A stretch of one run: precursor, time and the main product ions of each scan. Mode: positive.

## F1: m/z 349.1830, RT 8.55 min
Ion m/z	height
91.0507	5
173.1254	3
215.9465	4
276.7773	5
289.1465	6
290.1559	4
304.2755	8
307.2873	3
319.2917	4
321.3221	4
323.8921	3
331.1168	2
345.7572	3
347.0870	1
347.1834	3
347.2538	3
347.3132	2
349.1807	100

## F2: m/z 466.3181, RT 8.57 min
Ion m/z	height
80.9448	4
133.0822	4
164.1174	4
177.1208	3
189.0432	5
193.1258	5
239.2347	3
248.1320	4
284.9086	4
295.9547	5
329.1897	3
329.2547	4
360.3255	4
363.2933	4
373.3228	3
376.3127	4
377.2437	4
381.2900	4
395.3192	3
423.3231	5
447.2561	3
466.3188	100

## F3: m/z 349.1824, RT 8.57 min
Ion m/z	height
111.1154	8
133.1051	7
163.1119	8
167.1475	7
193.1922	5
281.1386	6
321.3294	6
345.8131	5
347.1838	3
347.2617	6
349.1822	100

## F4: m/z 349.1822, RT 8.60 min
Ion m/z	height
119.0805	4
123.1211	6
164.1481	7
168.8707	6
179.1503	8
216.0346	3
224.1984	5
290.1428	5
303.2958	5
304.2567	9
304.2809	4
321.3269	10
347.1802	9
349.1829	100

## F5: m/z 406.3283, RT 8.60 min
Ion m/z	height
200.9476	9
212.9567	3
252.8821	9
291.8912	10
339.2863	7
349.3604	9
360.3262	25
360.3748	9
361.3156	9
387.4746	8
402.3883	7
404.3509	6
406.3264	100

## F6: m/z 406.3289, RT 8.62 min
Ion m/z	height
151.0736	7
200.9503	6
226.9633	5
227.1432	6
247.0829	6
320.8588	6
337.1086	5
360.3254	11
361.2782	6
361.3189	7
376.3167	7
404.2987	6
404.3548	6
406.3315	100

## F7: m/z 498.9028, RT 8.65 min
Ion m/z	height
86.0603	29
90.9757	100
121.0105	22
158.9601	91
165.0523	27
226.9537	72
227.9452	21
277.1956	33
299.9058	19
310.3205	34
341.3066	28
362.9236	42
395.2628	21
430.9084	19
430.9313	20
465.2207	22
465.5470	23
466.3240	21
483.4111	35
496.3080	25
496.8136	28
497.3820	92

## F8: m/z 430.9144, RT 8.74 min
Ion m/z	height
90.9748	21
157.8029	20
158.9624	43
159.9653	24
213.0030	23
226.9507	100
226.9842	9
228.9644	13
272.9305	27
311.2951	26
318.9969	10
340.3611	16
362.9254	9
365.3522	14
393.2861	19
404.3026	7
429.2827	16
429.3202	18
429.3699	21

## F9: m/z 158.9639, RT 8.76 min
Ion m/z	height
90.9762	100
101.0014	13
139.9835	3
145.9777	14
153.1475	10

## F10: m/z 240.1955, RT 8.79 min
Ion m/z	height
90.9723	27
111.1133	16
125.1001	15
128.1084	14
135.1172	5
153.1698	20
181.1571	10
240.1966	100

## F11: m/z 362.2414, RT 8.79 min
Ion m/z	height
90.9764	30
91.9799	4
158.9649	24
159.9779	8
207.8299	5
212.1674	7
226.9514	35
230.0590	6
231.0562	5
231.1621	7
261.8437	8
333.1411	5
355.8365	2
358.0211	5
360.3225	49
360.4087	9
360.7186	2
362.2410	100

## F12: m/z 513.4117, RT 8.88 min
Ion m/z	height
109.0982	3
132.9882	4
142.9388	10
226.9545	4
227.1374	3
240.7920	2
243.9337	3
250.8136	4
308.8459	3
308.8879	3
331.2081	3
369.2239	3
443.3163	3
444.2901	3
474.9807	3
489.3163	4
489.7972	3
489.9875	3
490.3359	3
510.8440	3
511.2736	3
513.4121	100

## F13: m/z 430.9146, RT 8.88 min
Ion m/z	height
90.9781	21
158.9626	43
159.9630	16
160.0334	8
165.0266	10
187.0294	17
194.9918	15
226.9513	100
227.2184	4
227.2664	15
228.9467	16
230.9505	9
294.9425	10
297.0379	10
361.3201	9
362.9176	32
363.9541	14
365.1168	12
413.3409	9
428.2124	11
429.2261	10
430.9141	14

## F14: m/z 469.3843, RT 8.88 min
Ion m/z	height
129.9805	8
158.9578	7
165.1544	5
169.1684	6
177.1237	5
197.9740	7
218.9257	6
227.0595	6
265.9676	7
268.1418	6
298.3221	7
334.3084	5
379.3770	7
409.2482	5
414.3206	6
445.2849	5
451.3866	6
466.8055	8
467.2915	5
467.3604	5
467.3885	5
469.3878	100

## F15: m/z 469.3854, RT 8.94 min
Ion m/z	height
90.9730	2
111.1155	2
184.8799	1
198.9608	1
238.0666	2
253.1766	1
268.2689	1
271.2401	1
286.1699	1
315.3112	2
336.9370	1
377.2131	1
379.3807	1
393.1877	1
401.3192	1
401.9334	1
429.1187	1
438.2531	1
448.0860	1
467.2526	1
467.3595	2
469.3875	100

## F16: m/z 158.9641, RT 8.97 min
Ion m/z	height
90.9771	100
91.1232	11
91.9782	14
94.1032	6
121.9648	9
135.9794	12

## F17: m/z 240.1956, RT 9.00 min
Ion m/z	height
90.9810	18
129.9874	15
163.0716	18
164.1611	12
240.1943	100

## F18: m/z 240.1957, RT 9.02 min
Ion m/z	height
95.7298	2
179.7768	2
181.1564	18
182.1650	14
240.1958	100

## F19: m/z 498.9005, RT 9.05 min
Ion m/z	height
90.9768	50
115.0861	15
158.9650	60
226.9525	100
227.9480	16
252.8697	12
260.9013	14
294.9402	22
362.9711	14
388.8434	13
430.9090	14
442.3041	16
443.3134	17
444.3112	17
456.4154	13
457.3427	13
495.8289	16
496.3031	24
496.3874	13
496.5825	13
496.8138	18
497.3959	21

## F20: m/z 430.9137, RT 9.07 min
Ion m/z	height
90.9759	29
93.0672	10
109.1085	11
111.1196	12
149.1278	10
158.9636	60
163.1093	12
175.1135	10
177.1685	10
182.8989	18
204.0741	11
226.9516	100
227.9528	14
229.1602	12
271.2103	12
288.2912	12
311.2954	10
362.9276	19
388.3210	12
410.3193	11
429.3133	17
429.3707	36

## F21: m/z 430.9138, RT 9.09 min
Ion m/z	height
90.9751	9
129.9938	11
133.0591	14
158.9621	26
163.1448	11
176.0523	10
189.1279	16
202.1679	12
215.1782	11
226.8522	12
226.9522	100
227.0321	9
227.9537	13
229.1541	11
249.1611	12
294.9412	9
329.2798	9
360.3139	10
393.3465	12
411.3558	14
429.3046	22
429.3626	56

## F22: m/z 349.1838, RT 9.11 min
Ion m/z	height
137.1278	5
180.1503	4
199.1851	6
223.2039	3
224.2070	5
249.2176	3
278.7641	6
280.9915	4
306.8967	6
321.3170	7
349.1836	100

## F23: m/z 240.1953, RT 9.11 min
Ion m/z	height
106.0636	15
125.0964	14
152.1050	13
153.1622	14
158.9598	23
181.1544	17
190.1858	11
216.0401	14
218.0397	16
222.1822	17
240.1961	100

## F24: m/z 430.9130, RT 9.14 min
Ion m/z	height
90.9757	63
110.1063	23
158.9646	87
159.0073	13
185.1338	20
226.9509	100
227.1817	20
227.9515	23
229.9497	21
236.2056	17
294.9392	24
296.9409	14
311.2944	14
331.2975	17
362.9254	38
363.0801	22
393.3089	23
395.3694	22
399.4066	14
429.1339	23
429.3172	17
429.3746	31

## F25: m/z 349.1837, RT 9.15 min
Ion m/z	height
77.9506	3
99.8766	4
123.1233	6
129.1444	6
137.1000	7
230.2401	3
282.2744	6
303.3130	5
304.2634	5
321.3145	11
331.8346	2
344.9846	3
345.0104	1
347.1467	4
347.1949	4
349.1843	100

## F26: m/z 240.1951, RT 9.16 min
Ion m/z	height
125.0899	7
139.1067	8
152.1125	8
158.9671	10
181.1697	12
181.9473	3
182.1729	8
211.1222	8
216.0433	10
224.2699	10
240.1954	100

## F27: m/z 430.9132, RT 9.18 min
Ion m/z	height
90.9749	33
158.9616	70
159.9629	9
160.9713	15
223.0913	15
226.9531	100
227.9510	7
228.9586	11
270.1889	9
294.9426	13
311.2932	20
360.3030	8
362.2365	12
362.9215	15
387.7960	11
395.3572	9
428.3090	12
428.3810	6
429.2341	13
429.3121	10
429.3408	13
429.4002	6

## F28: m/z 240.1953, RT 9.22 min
Ion m/z	height
125.0970	10
181.1626	16
217.0398	8
222.1803	6
240.1980	100

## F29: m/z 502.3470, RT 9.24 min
Ion m/z	height
90.9790	5
158.9581	4
184.8886	3
185.8858	5
199.0990	4
226.9594	3
227.9516	5
252.8798	3
265.9603	4
295.9353	5
298.9214	4
362.9370	3
368.8120	3
388.8483	4
417.3045	4
433.2236	3
437.2302	3
437.7880	5
445.4415	4
499.3627	8
499.8766	8
502.3473	100

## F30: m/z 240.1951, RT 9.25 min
Ion m/z	height
90.9752	8
95.0906	15
111.0781	11
128.1021	13
144.1615	13
167.1121	13
181.1588	28
184.8481	1
223.8894	20
240.1981	100

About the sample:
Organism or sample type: Homo sapiens
MS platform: maXis
Study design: Molecular traces left on hands and phones were sampled from volunteers, repeated 4 months after a first collection. The study asks how stable personal skin and lifestyle chemistry is on hands and phones over time.
Time: 4 months after first collection (Time2)
Extract: ethanol-water (1:1)
Material: phone surface swab
Method: maXis Impact, ESI positive
Data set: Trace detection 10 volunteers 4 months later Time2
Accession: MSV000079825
